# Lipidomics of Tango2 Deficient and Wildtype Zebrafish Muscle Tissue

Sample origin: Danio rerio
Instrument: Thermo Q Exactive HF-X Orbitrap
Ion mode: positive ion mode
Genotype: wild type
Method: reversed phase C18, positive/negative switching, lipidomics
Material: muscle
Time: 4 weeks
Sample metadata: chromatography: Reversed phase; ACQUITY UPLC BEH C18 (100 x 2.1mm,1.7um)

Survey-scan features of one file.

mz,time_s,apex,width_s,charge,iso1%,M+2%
339.2894,913,1.7e7,11,1,26,-
1740.5265,913,1.2e7,9,1,145,-
1787.6027,913,1.0e7,9,1,106,64
1751.5825,913,1.0e7,15,1,62,-
1735.5699,915,4.5e7,9,1,141,86
897.7308,915,3.6e7,12,1,80,28
866.7876,915,2.5e7,8,1,48,21
1721.4643,915,1.5e7,5,1,127,-
1725.5729,915,1.0e7,13,-,-,-
265.2526,915,8.9e6,11,-,-,-
1720.4638,915,7.5e6,5,-,-,-
247.2421,915,3.1e6,9,-,-,-
1709.5546,916,4.6e7,7,1,120,74
833.7598,916,1.9e7,8,-,-,-
1163.0899,916,1.9e7,13,1,76,-
218.8461,916,1.7e7,13,-,-,-
665.6558,916,3.5e6,68,-,-,-
1683.5409,918,3.2e7,7,1,119,70
871.7155,918,2.8e7,8,1,49,17
839.7667,918,1.9e7,7,1,69,51
1658.5292,918,1.6e7,5,1,50,-
1698.5462,918,1.1e7,12,1,100,76
1714.5127,918,9.8e6,8,1,110,61
1689.5001,918,6.0e6,8,1,73,-
907.8213,918,5.9e6,7,-,-,-
1672.5230,918,5.8e6,9,1,158,-
256.2635,918,3.6e6,86,-,-,-
829.7257,919,2.2e7,8,1,52,-
881.8097,919,4.9e6,9,-,-,-
845.6996,919,4.9e6,5,-,-,-
582.5446,919,4.4e6,5,-,-,-
1165.0987,920,7.1e6,13,-,-,-
1726.5687,920,6.9e6,13,-,-,-
655.5663,922,5.6e7,11,1,55,-
911.8059,922,5.5e7,9,1,77,-
627.5351,922,5.5e7,8,1,44,-
659.5970,922,4.5e7,11,1,44,-
960.8065,922,1.2e7,17,-,-,-
1723.5760,922,1.1e7,8,1,117,-
1697.5503,922,7.0e6,8,-,-,-
1776.5967,922,6.8e6,18,1,93,-
969.8521,922,4.9e6,5,-,-,-
548.4765,922,3.2e6,25,-,-,-
919.7671,922,2.8e6,17,-,-,-
933.7876,923,4.8e7,8,1,64,-
1004.8645,923,4.4e7,9,1,76,-
1660.5021,923,3.4e7,7,1,156,-
571.4721,923,1.5e7,17,1,33,-
1030.8788,923,1.4e7,11,1,77,-
949.7599,923,1.3e7,7,1,89,-
892.7414,923,1.1e7,24,-,-,-
921.8341,923,9.0e6,9,-,-,-
1749.5880,923,8.9e6,8,1,150,-
1739.5887,923,8.2e6,16,-,-,-
1713.5691,923,7.4e6,15,-,-,-
1729.5319,923,6.4e6,7,-,-,-
1717.5304,923,6.2e6,9,1,57,-
1755.5475,923,6.0e6,7,-,-,-
887.7359,923,5.8e6,9,-,-,-
1687.5550,923,5.7e6,13,-,-,-
962.8223,923,5.7e6,8,-,-,-
983.8047,923,5.1e6,5,-,-,-
705.5819,923,3.7e6,7,-,-,-
855.7871,923,3.7e6,12,-,-,-
945.7837,923,3.2e6,9,-,-,-
261.2213,923,3.1e6,5,-,-,-
1753.5993,923,2.5e6,28,-,-,-
537.4881,924,4.7e7,13,1,39,-
844.7438,924,2.4e7,15,-,-,-
597.4879,924,2.4e7,17,-,-,-
859.7157,924,7.4e6,11,-,-,-
975.7765,924,7.0e6,15,-,-,-
652.5383,924,4.3e6,13,-,-,-
957.7900,924,3.6e6,9,-,-,-
327.2894,924,3.0e6,9,-,-,-
646.6334,924,2.8e6,130,-,-,-
808.5846,924,2.2e6,17,-,-,-
937.8232,926,3.0e7,13,-,-,-
959.8025,926,2.2e7,15,-,-,-
1795.4841,926,1.7e7,7,1,128,-
623.5601,926,8.8e6,7,-,-,-
1794.4818,926,6.6e6,7,-,-,-
901.7249,926,3.2e6,15,-,-,-
679.5672,926,2.7e6,7,-,-,-
911.7469,927,2.7e7,13,1,73,26
946.8396,927,1.9e7,12,1,60,23
681.5818,927,7.0e6,15,1,60,-
1727.5760,927,4.5e6,16,-,-,-
811.6393,927,4.4e6,12,1,71,-
1010.8751,927,4.4e6,12,-,-,-
243.2878,927,3.4e6,153,-,-,-
789.6537,927,3.1e6,9,-,-,-
294.1602,927,3.0e6,151,-,-,-
654.5527,927,2.4e6,12,-,-,-
707.5977,927,2.4e6,9,-,-,-
871.7610,928,2.8e7,16,-,-,-
885.7317,928,2.5e7,12,1,60,-
920.8290,928,1.5e7,12,-,-,-
963.8385,928,1.4e7,13,-,-,-
761.5880,928,9.3e6,21,-,-,-
1743.5443,928,4.9e6,12,-,-,-
563.5396,928,4.7e6,7,-,-,-
545.4565,928,4.0e6,19,-,-,-
756.5546,928,4.0e6,47,-,-,-
624.5081,928,3.8e6,13,-,-,-
918.7560,928,3.8e6,19,-,-,-
841.7248,928,3.1e6,42,-,-,-
1769.5611,928,3.1e6,9,-,-,-
828.7697,928,2.9e6,11,-,-,-
919.7160,928,2.8e6,12,-,-,-
785.5885,928,2.6e6,11,-,-,-
818.7232,928,2.4e6,11,-,-,-
781.5580,928,2.4e6,12,-,-,-
711.6296,928,2.3e6,9,-,-,-
619.5656,930,5.1e7,13,1,48,-
843.7428,930,2.3e7,12,-,-,-
972.8560,930,1.0e7,9,-,-,-
877.7301,930,9.8e6,13,1,53,-
977.8132,930,9.4e6,7,-,-,-
616.5389,930,8.9e6,15,-,-,-
985.8183,930,7.7e6,13,1,73,-
1058.9095,930,3.6e6,12,1,102,-
861.6574,930,3.2e6,13,-,-,-
1066.8698,930,2.8e6,7,-,-,-
1091.8787,930,2.6e6,8,-,-,-
1454.0078,930,2.3e6,9,-,-,-
797.7421,930,2.1e6,9,-,-,-
921.7878,931,3.7e7,12,1,79,-
937.7633,931,1.1e7,11,1,70,28
669.5832,931,9.0e6,9,1,55,-
673.6152,931,8.0e6,12,-,-,-
853.7266,931,7.1e6,21,1,85,-
595.5575,931,6.8e6,13,-,-,-
1108.9301,931,5.4e6,7,1,74,-
560.4761,931,3.5e6,13,-,-,-
561.5243,931,3.5e6,9,-,-,-
965.8419,931,3.3e6,13,-,-,-
1116.8862,931,3.1e6,12,-,-,-
1001.7927,931,2.3e6,9,-,-,-
994.8780,932,2.5e7,17,1,61,23
645.5813,932,1.9e7,12,1,49,-
905.7564,932,1.3e7,12,1,52,-
1018.8836,932,9.2e6,11,1,56,-
903.7423,932,7.1e6,12,-,-,-
1742.5120,932,5.4e6,5,-,-,-
645.6297,932,5.3e6,137,-,-,-
974.8238,932,4.3e6,15,1,60,87
870.8622,932,3.3e6,5,-,-,-
607.3918,932,3.0e6,64,-,-,-
647.5974,934,3.4e7,8,1,46,-
1734.5199,934,3.2e7,7,1,160,-
947.8042,934,2.2e7,8,1,72,28
1319.2365,934,1.8e7,5,1,81,-
925.8183,934,1.7e7,7,-,-,-
673.5862,934,1.3e7,5,1,56,-
1019.9520,934,1.0e7,7,1,72,-
963.7792,934,6.3e6,9,1,72,-
867.7344,934,5.6e6,24,-,-,-
851.7118,934,3.9e6,23,-,-,-
682.6538,934,3.8e6,133,-,-,-
820.7371,934,3.7e6,39,-,-,-
643.5662,935,3.4e7,9,1,47,-
992.8640,935,2.3e7,15,1,70,-
879.7410,935,1.3e7,17,-,-,-
1354.3696,935,2.9e6,12,-,-,-
971.7971,935,2.5e6,11,-,-,-
586.4906,935,2.4e6,8,-,-,-
935.8039,936,5.0e7,19,1,67,-
621.5816,936,2.5e7,12,1,57,-
671.5977,936,7.4e6,12,-,-,-
973.8170,936,4.8e6,15,-,-,-
925.7626,938,5.1e7,9,1,63,27
960.8563,938,3.2e7,8,1,61,17
894.8198,938,2.2e7,7,1,31,-
1868.5067,938,7.0e6,7,1,163,-
988.9303,938,6.0e6,8,1,66,-
1796.5985,938,5.5e6,7,1,156,87
963.9083,938,5.4e6,33,-,-,-
974.9135,938,4.5e6,9,-,-,-
1780.6182,938,4.3e6,11,1,143,101
953.7822,938,3.6e6,16,-,-,-
1823.6120,938,3.4e6,9,-,-,-
1350.3761,938,3.2e6,19,-,-,-
1817.6489,938,3.2e6,9,-,-,-
1806.6414,938,2.7e6,13,-,-,-
774.5974,938,2.3e6,9,-,-,-
887.8075,939,3.2e7,7,-,-,-
660.6007,939,2.4e7,15,-,-,-
1791.6333,939,1.1e7,8,1,124,80
867.7988,940,2.6e7,5,1,67,30
1739.6068,940,2.4e7,7,1,136,65
1765.6198,940,2.1e7,7,1,141,73
1770.5692,940,1.0e7,8,1,120,79
1754.6044,940,8.0e6,9,1,117,84
1143.9075,940,4.7e6,23,-,-,-
899.7466,942,4.7e7,9,1,57,31
934.8427,942,2.6e7,9,1,51,-
861.7920,942,1.6e7,5,-,-,-
1713.5875,942,1.2e7,7,1,134,81
1744.5547,942,1.1e7,7,1,120,80
1728.5889,942,7.5e6,8,1,104,-
218.8415,942,6.1e6,13,-,-,-
1718.5382,942,5.6e6,5,1,133,-
948.8914,942,5.3e6,11,-,-,-
962.9119,942,4.1e6,8,-,-,-
1818.6533,942,4.1e6,11,1,84,-
857.7576,943,5.4e7,8,1,66,-
873.7306,943,1.5e7,7,1,60,-
965.8560,943,1.4e7,15,-,-,-
841.7833,943,1.0e7,8,1,59,32
922.8748,943,4.5e6,8,-,-,-
964.9083,943,2.8e6,39,-,-,-
669.6239,943,2.5e6,108,-,-,-
1809.5398,944,4.1e7,7,1,130,-
683.5972,944,3.5e7,13,1,46,-
1032.8969,944,2.9e7,9,1,60,-
1808.5381,944,2.3e7,5,-,-,-
688.6315,944,1.2e7,15,-,-,-
1177.1053,944,1.0e7,8,1,74,-
813.6546,944,5.6e6,19,1,79,-
816.6754,944,4.3e6,19,-,-,-
939.8385,946,4.4e7,9,1,72,28
655.5661,946,1.1e7,12,-,-,-
1094.9022,946,9.8e6,13,-,-,-
1058.9097,946,3.5e6,11,1,67,-
652.5390,946,3.3e6,40,-,-,-
1067.8775,946,2.9e6,13,-,-,-
961.8193,947,5.0e7,9,1,68,28
977.7930,947,1.7e7,9,1,88,30
1012.8890,947,1.1e7,9,1,73,-
861.7757,947,6.6e6,24,-,-,-
1011.8366,947,5.3e6,8,-,-,-
950.8681,947,2.8e6,11,-,-,-
829.7972,947,2.4e6,17,-,-,-
913.8217,948,2.7e7,7,-,-,-
951.7780,948,1.6e7,19,1,56,-
667.6141,948,1.1e7,134,-,-,-
914.7669,948,1.1e7,12,-,-,-
651.5925,948,9.9e6,7,1,60,-
986.8748,948,9.4e6,11,1,53,-
1060.9277,948,7.1e6,9,-,-,-
1142.9013,948,5.0e6,32,-,-,-
1116.8860,948,4.2e6,15,1,92,-
1942.5251,948,4.1e6,5,1,174,-
535.4724,948,4.0e6,43,-,-,-
1144.9166,948,3.8e6,21,1,48,-
856.8033,948,2.9e6,9,-,-,-
1086.9434,948,2.8e6,11,-,-,-
533.4151,948,2.8e6,13,-,-,-
1454.0090,948,2.7e6,31,-,-,-
871.7718,950,2.9e7,11,-,-,-
987.8341,950,1.4e7,15,1,63,49
922.8458,950,8.0e6,12,-,-,-
666.6020,950,7.9e6,134,-,-,-
887.7469,950,7.5e6,11,1,74,-
1003.8069,950,4.9e6,12,1,78,-
707.5986,950,3.7e6,5,-,-,-
1038.9063,950,3.7e6,15,1,62,-
1066.8719,950,3.3e6,13,-,-,-
709.6120,950,2.9e6,17,-,-,-
829.7253,950,2.4e6,43,-,-,-
939.7791,951,1.1e7,12,1,68,-
673.6128,951,1.1e7,15,-,-,-
879.7450,951,8.3e6,28,1,83,-
1092.8888,951,7.0e6,17,1,89,-
1118.9011,951,3.7e6,19,1,75,-
843.7320,951,2.3e6,42,-,-,-
897.7873,952,5.2e7,13,-,-,-
923.8039,952,3.0e7,12,1,82,-
913.7629,952,1.7e7,12,-,-,-
948.8564,952,1.3e7,13,1,46,-
563.5403,952,1.1e7,8,1,39,-
974.8723,952,7.6e6,12,1,59,-
905.7593,952,6.4e6,20,1,69,-
589.5558,952,4.9e6,12,1,38,-
878.7314,952,4.8e6,35,-,-,-
1013.8453,952,3.1e6,15,1,77,-
647.5976,954,4.0e7,11,1,46,-
1883.5588,954,2.6e7,7,1,132,-
949.8196,954,2.3e7,11,1,78,27
1882.5596,954,1.4e7,7,-,-,-
965.7946,954,9.5e6,11,1,75,37
1022.9113,954,8.7e6,21,1,64,-
681.6514,954,6.3e6,139,-,-,-
537.5235,954,5.8e6,7,-,-,-
915.7689,954,3.4e6,11,-,-,-
524.4764,954,2.6e6,25,-,-,-
645.5822,955,5.4e7,11,1,45,-
621.5813,955,4.1e7,11,1,46,9
996.8958,955,2.6e7,17,1,69,29
1000.8888,955,5.9e6,11,1,65,-
853.7293,955,5.3e6,20,-,-,-
565.5547,955,3.5e6,5,-,-,-
697.6147,955,3.4e6,12,-,-,-
240.2322,955,2.6e6,32,-,-,-
1101.0510,955,2.5e6,15,1,71,-
1399.3163,956,3.8e6,9,1,100,67
1046.9120,956,2.8e6,19,1,84,-
975.8345,958,1.1e7,11,1,65,-
953.8531,958,6.5e6,8,-,-,-
991.8098,958,4.7e6,8,1,73,-
1026.9043,958,2.6e6,5,-,-,-
1148.9791,958,2.6e6,7,-,-,-
675.6291,959,1.4e7,11,1,47,15
1020.8960,959,1.2e7,16,1,74,-
1048.9272,959,2.7e6,27,1,63,-
649.6128,960,1.8e7,13,1,49,-
671.5979,960,1.6e7,16,1,45,-
665.5990,962,1.5e7,152,-,-,-
282.2794,962,4.1e6,141,-,-,-
852.7173,962,2.7e6,36,-,-,-
338.3418,962,2.3e6,122,-,-,-
631.5664,963,5.4e7,9,1,43,-
687.6285,963,3.0e7,16,1,50,-
953.7937,963,2.2e7,12,1,64,27
988.8892,963,1.5e7,12,1,57,15
915.8381,963,8.1e6,8,-,-,-
368.4254,963,6.5e6,137,-,-,-
1015.9135,963,5.1e6,19,1,34,-
904.7461,963,2.7e6,31,-,-,-
892.7410,964,1.1e7,43,1,61,-
369.3517,964,7.6e6,11,1,31,-
866.7242,964,6.6e6,58,-,-,-
875.7161,964,3.4e6,52,-,-,-
963.8345,966,3.5e7,17,1,69,-
962.8734,966,2.2e7,9,1,44,13
760.5858,966,1.9e7,31,-,-,-
1957.5771,966,1.5e7,7,1,148,-
979.8097,966,1.5e7,17,1,64,28
806.5708,966,9.1e6,19,1,48,-
758.5700,966,8.3e6,5,1,43,-
384.3261,966,8.0e6,131,-,-,-
782.5705,966,7.8e6,9,1,49,-
1956.5781,966,7.3e6,7,-,-,-
780.5542,966,6.6e6,8,-,-,-
890.7250,966,6.1e6,48,1,56,-
784.5842,966,5.7e6,35,1,44,-
918.7587,966,4.4e6,9,1,46,-
788.6148,966,4.1e6,86,-,-,-
774.6003,966,3.6e6,21,-,-,-
647.6446,966,3.1e6,131,-,-,-
832.5862,966,2.9e6,13,-,-,-
864.7121,966,2.9e6,52,-,-,-
976.9239,966,2.5e6,8,-,-,-
834.6008,966,2.4e6,44,-,-,-
873.6990,966,2.4e6,65,-,-,-
840.7089,966,2.2e6,55,-,-,-
792.5551,966,2.2e6,16,-,-,-
1822.6830,966,2.2e6,5,-,-,-
1010.9115,967,4.8e7,16,1,71,-
927.7774,967,2.9e7,8,1,62,27
896.8344,967,9.5e6,8,1,44,-
1014.9038,967,9.4e6,17,-,-,-
1095.9076,967,7.9e6,19,-,-,-
1068.8886,967,6.7e6,16,1,88,-
715.6598,967,6.1e6,15,-,-,-
1015.8590,967,3.1e6,16,1,78,-
341.3053,967,2.6e6,12,-,-,-
1826.6376,967,2.3e6,5,1,96,-
885.7889,968,3.6e7,8,-,-,-
815.6705,968,1.3e7,13,1,65,21
1096.9163,968,1.1e7,13,1,66,27
901.7620,968,1.1e7,5,1,56,-
869.8144,968,6.7e6,8,-,-,-
711.6286,968,6.2e6,16,1,60,-
1061.9336,968,5.1e6,11,-,-,-
950.9078,968,2.3e6,5,-,-,-
917.8544,970,2.8e7,9,-,-,-
242.2844,970,1.5e7,180,-,-,-
1036.9273,970,1.4e7,21,-,-,-
701.6187,970,1.2e7,135,1,43,-
936.8645,970,9.8e6,5,1,49,-
1070.9023,970,9.6e6,13,1,65,25
1013.9198,970,4.5e6,19,-,-,-
1088.9579,970,4.0e6,9,1,81,-
533.4150,970,2.7e6,17,-,-,-
1247.1500,970,2.2e6,5,-,-,-
369.4289,970,2.2e6,119,-,-,-
989.8500,971,1.7e7,9,1,76,33
1034.9122,971,1.6e7,9,1,78,-
1062.9430,971,1.3e7,9,1,74,-
1196.0769,971,8.3e6,11,1,91,33
789.6539,971,5.8e6,15,1,57,-
1040.9207,971,5.1e6,11,1,88,-
1212.0526,971,3.2e6,7,1,64,-
651.5922,971,2.2e6,5,-,-,-
685.6133,972,3.9e7,17,1,49,-
689.6444,972,2.7e7,9,1,51,14
967.8710,972,1.2e7,11,-,-,-
1005.8219,972,7.3e6,11,1,70,36
907.7748,972,4.4e6,27,-,-,-
1044.8866,972,2.4e6,11,-,-,-
813.6544,972,2.2e6,11,-,-,-
663.6284,974,3.4e7,8,1,46,-
594.5546,974,1.1e7,15,1,23,-
1037.9309,974,9.8e6,21,-,-,-
941.8541,974,9.5e6,19,-,-,-
699.6308,976,3.3e6,13,1,51,-
951.8358,978,2.0e7,12,1,70,23
967.8108,978,9.0e6,12,1,66,24
